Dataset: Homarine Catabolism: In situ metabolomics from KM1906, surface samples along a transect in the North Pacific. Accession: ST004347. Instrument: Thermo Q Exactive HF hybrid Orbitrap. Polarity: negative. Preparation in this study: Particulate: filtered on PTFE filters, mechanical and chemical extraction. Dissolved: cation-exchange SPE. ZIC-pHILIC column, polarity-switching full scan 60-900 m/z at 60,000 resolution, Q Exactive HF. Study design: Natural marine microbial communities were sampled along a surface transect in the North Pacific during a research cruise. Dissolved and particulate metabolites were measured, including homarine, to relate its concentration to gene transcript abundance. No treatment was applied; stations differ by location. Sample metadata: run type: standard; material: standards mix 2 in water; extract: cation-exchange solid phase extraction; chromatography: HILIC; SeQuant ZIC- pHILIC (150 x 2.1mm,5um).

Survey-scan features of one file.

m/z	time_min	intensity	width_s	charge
313.931	1.79	6.1e4	12	-
100.985	1.81	2.3e5	52	-
309.089	1.81	9.4e4	4	-
189.076	1.81	8.2e4	12	-
151.039	1.81	7.0e4	10	-
265.148	1.81	5.6e4	9	-
147.065	1.82	2.8e5	7	-
246.081	1.82	2.6e5	7	-
303.114	1.82	2.3e5	10	-
299.083	1.82	1.1e5	25	-
96.976	1.84	3.2e5	5	-
240.043	1.84	2.4e5	7	-
318.097	1.84	1.1e5	11	-
244.119	1.84	1.1e5	7	-
298.022	1.84	7.6e4	10	-
291.078	1.84	6.9e4	7	-
377.114	1.84	6.9e4	8	-
72.008	1.84	5.4e4	8	-
233.103	1.85	3.8e5	7	-
200.038	1.85	1.4e5	6	-
212.017	1.85	1.3e5	35	-
341.093	1.85	1.0e5	16	-
132.045	1.85	8.9e4	18	-
111.019	1.85	5.4e4	5	-
215.092	1.87	3.3e5	12	-
287.083	1.87	1.8e5	15	-
186.055	1.87	1.5e5	14	-
327.078	1.87	9.7e4	8	-
82.029	1.87	7.8e4	13	-
492.157	1.87	7.4e4	11	-
229.108	1.87	6.2e4	7	-
242.176	1.88	2.8e5	19	-
221.185	1.88	1.0e5	4	-
326.188	1.88	6.9e4	27	-
213.113	1.90	3.0e5	8	-
68.995	1.90	1.5e5	5	-
188.035	1.90	1.5e5	8	-
131.034	1.90	1.4e5	10	-
301.098	1.90	1.1e5	17	-
319.109	1.90	9.0e4	16	-
312.001	1.90	8.3e4	5	-
194.939	1.90	6.3e4	7	-
202.960	1.91	3.5e5	7	-
315.078	1.91	6.5e4	7	-
283.630	1.91	5.7e4	16	-
178.050	1.93	5.7e4	5	-
203.092	1.94	2.8e5	10	-
143.034	1.96	7.5e4	12	-
112.998	1.96	5.5e4	10	-
159.066	1.98	3.7e5	6	-
300.037	1.98	1.0e5	7	-
144.110	1.98	5.8e4	11	-
284.006	1.99	3.9e5	7	-
96.976	1.99	3.3e5	9	-
443.992	1.99	2.3e5	7	-
83.013	1.99	1.8e5	10	-
175.097	1.99	1.4e5	8	-
171.102	1.99	1.3e5	28	-
134.894	1.99	9.7e4	10	-
127.896	1.99	5.8e4	8	-
174.055	2.01	4.2e5	9	-
287.077	2.01	2.3e5	6	-
199.007	2.01	1.4e5	9	-
61.017	2.01	8.9e4	37	-
203.869	2.01	8.0e4	15	-
113.060	2.01	7.5e4	18	-
185.081	2.01	5.9e4	17	-
82.040	2.02	3.7e5	6	-
91.029	2.02	3.6e5	5	-
92.024	2.02	2.6e5	9	-
145.051	2.02	2.3e5	5	-
162.950	2.02	2.2e5	7	-
354.066	2.02	2.1e5	17	1
65.997	2.02	1.6e5	14	-
120.056	2.02	1.4e5	18	-
105.045	2.02	1.3e5	9	-
81.045	2.02	1.3e5	9	-
227.092	2.02	1.3e5	22	-
136.051	2.02	1.3e5	19	-
123.055	2.02	1.2e5	10	-
142.963	2.02	1.1e5	6	-
114.019	2.02	9.8e4	37	-
111.019	2.02	7.5e4	10	-
94.029	2.02	6.3e4	7	-
154.087	2.04	1.9e5	29	-
200.038	2.04	1.4e5	5	-
149.060	2.04	1.0e5	12	-
157.050	2.04	9.6e4	3	-
241.996	2.04	7.6e4	20	-
79.956	2.04	6.5e4	12	-
198.954	2.04	6.1e4	16	-
170.996	2.04	6.1e4	15	-
146.024	2.05	2.8e5	11	-
232.065	2.05	1.6e5	6	-
221.185	2.05	1.5e5	7	-
271.088	2.07	2.8e5	8	1
138.019	2.08	2.1e5	10	-
68.013	2.08	1.4e5	26	-
100.003	2.08	8.9e4	6	-
100.039	2.08	6.7e4	14	-
